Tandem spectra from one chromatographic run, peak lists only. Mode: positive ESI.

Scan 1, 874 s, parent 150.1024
80.9487	20
82.9471	4
95.0614	4
107.0618	5
107.9703	3
108.0781	4
110.0882	8
111.0657	4
133.0786	11
136.0995	3
150.1009	100

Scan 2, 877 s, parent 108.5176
90.5043	92
92.0531	100

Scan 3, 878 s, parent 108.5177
80.9388	100

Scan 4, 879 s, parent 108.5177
86.0060	45
87.9999	35
89.0119	46
92.9481	24
97.0084	100
97.9939	51
98.0154	80
98.0954	17
106.0171	80
107.0144	41

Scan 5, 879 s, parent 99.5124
79.0015	5
88.0055	29
89.0025	5
96.0118	5
97.0093	100
97.1320	5
98.0083	16

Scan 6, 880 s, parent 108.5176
78.9986	4
86.0071	6
87.0058	49
87.9950	6
89.0105	10
90.9475	4
96.0094	52
97.0106	47
97.9467	9
98.0136	100
98.9516	4
99.0151	6
100.0125	10
102.9530	4
103.9846	5
105.0161	19
106.0151	15

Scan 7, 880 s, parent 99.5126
78.9995	6
87.0044	6
88.0045	27
96.0094	9
97.0096	100
98.0062	11

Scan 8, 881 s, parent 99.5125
78.9984	6
87.0043	10
88.0037	26
89.0036	12
96.0089	15
97.0101	100
98.0069	10

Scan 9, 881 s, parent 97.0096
86.0117	35
87.0044	100
87.9986	15
95.0096	25
97.0111	51

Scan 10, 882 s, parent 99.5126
78.0008	7
78.9897	5
79.0015	5
87.0044	78
88.0038	29
88.0240	15
90.9484	10
96.0097	100
97.0095	98
98.0073	12

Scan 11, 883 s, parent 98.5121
78.0011	5
86.0058	4
87.0038	100
88.0053	4
90.9479	5
95.0109	10
96.0096	79
97.0088	21

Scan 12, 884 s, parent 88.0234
77.9991	100
86.0051	60

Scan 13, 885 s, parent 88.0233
76.9998	14
77.8770	23
77.9652	21
78.0001	65
86.0061	100

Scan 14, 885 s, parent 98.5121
78.0006	9
86.0070	14
87.0041	100
88.0032	13
90.9463	8
96.0099	75
97.0110	5

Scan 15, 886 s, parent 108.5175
77.9980	5
86.0070	6
87.0042	100
96.0095	79
98.0131	10
99.0137	8

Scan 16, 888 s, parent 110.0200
77.9990	11
86.0059	4
87.0043	100
96.0094	64
98.0132	7
99.0134	18
105.0144	8
110.0207	6

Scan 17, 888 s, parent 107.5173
86.0074	86
87.0043	58
92.9587	21
95.0114	100
98.0154	13
99.0118	22

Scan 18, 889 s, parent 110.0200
77.9985	9
87.0042	100
96.0095	70
98.0141	11
99.0130	27
105.0154	7
110.0205	7

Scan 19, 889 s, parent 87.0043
86.0080	100
86.3612	7
87.0035	36

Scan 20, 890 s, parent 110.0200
77.9994	8
87.0042	100
96.0095	81
98.0143	10
99.0126	25
105.0148	12
110.0208	8

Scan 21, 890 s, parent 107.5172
86.0060	100
87.0054	42
88.9518	8
90.9501	16
95.0115	82
96.0094	38
98.0136	8
98.9498	7
105.0154	16

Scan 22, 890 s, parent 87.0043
86.0068	100
86.0993	11
87.0043	39

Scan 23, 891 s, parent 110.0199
77.9990	9
86.0061	6
87.0043	100
95.0120	4
96.0092	79
98.0140	6
99.0128	26
105.0143	10
110.0203	7

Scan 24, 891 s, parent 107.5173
85.8810	6
86.0062	100
87.0046	29
95.0115	78
95.0323	7
96.0130	15
97.0210	4
97.9494	15
105.0129	9

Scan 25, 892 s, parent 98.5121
77.9976	5
87.0042	96
90.9477	6
95.0116	6
96.0095	100
97.0104	5

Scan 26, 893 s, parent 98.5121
77.9983	4
87.0040	93
90.9468	4
96.0093	100

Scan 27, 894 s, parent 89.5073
77.9985	6
86.0070	7
87.0039	100

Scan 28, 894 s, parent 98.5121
77.9983	4
87.0043	85
90.9466	6
95.0117	5
96.0092	100

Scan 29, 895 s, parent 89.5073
86.0066	5
87.0042	100

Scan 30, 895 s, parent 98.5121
77.9991	7
87.0037	94
90.9486	4
95.0112	8
96.0089	100
97.0093	5

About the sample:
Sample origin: Citrus sinensis
MS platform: maXis 4G
Preparation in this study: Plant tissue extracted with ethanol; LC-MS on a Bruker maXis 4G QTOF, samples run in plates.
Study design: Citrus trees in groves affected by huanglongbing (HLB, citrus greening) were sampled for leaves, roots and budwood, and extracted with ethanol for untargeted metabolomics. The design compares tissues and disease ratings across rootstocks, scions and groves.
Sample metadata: hlb disease rating: 4; material: Budwood; strain: Ruby Red; health: Sick; genotype: rootstock: 897 (Cleo x Flying Dragon Trifoliate)
Dataset: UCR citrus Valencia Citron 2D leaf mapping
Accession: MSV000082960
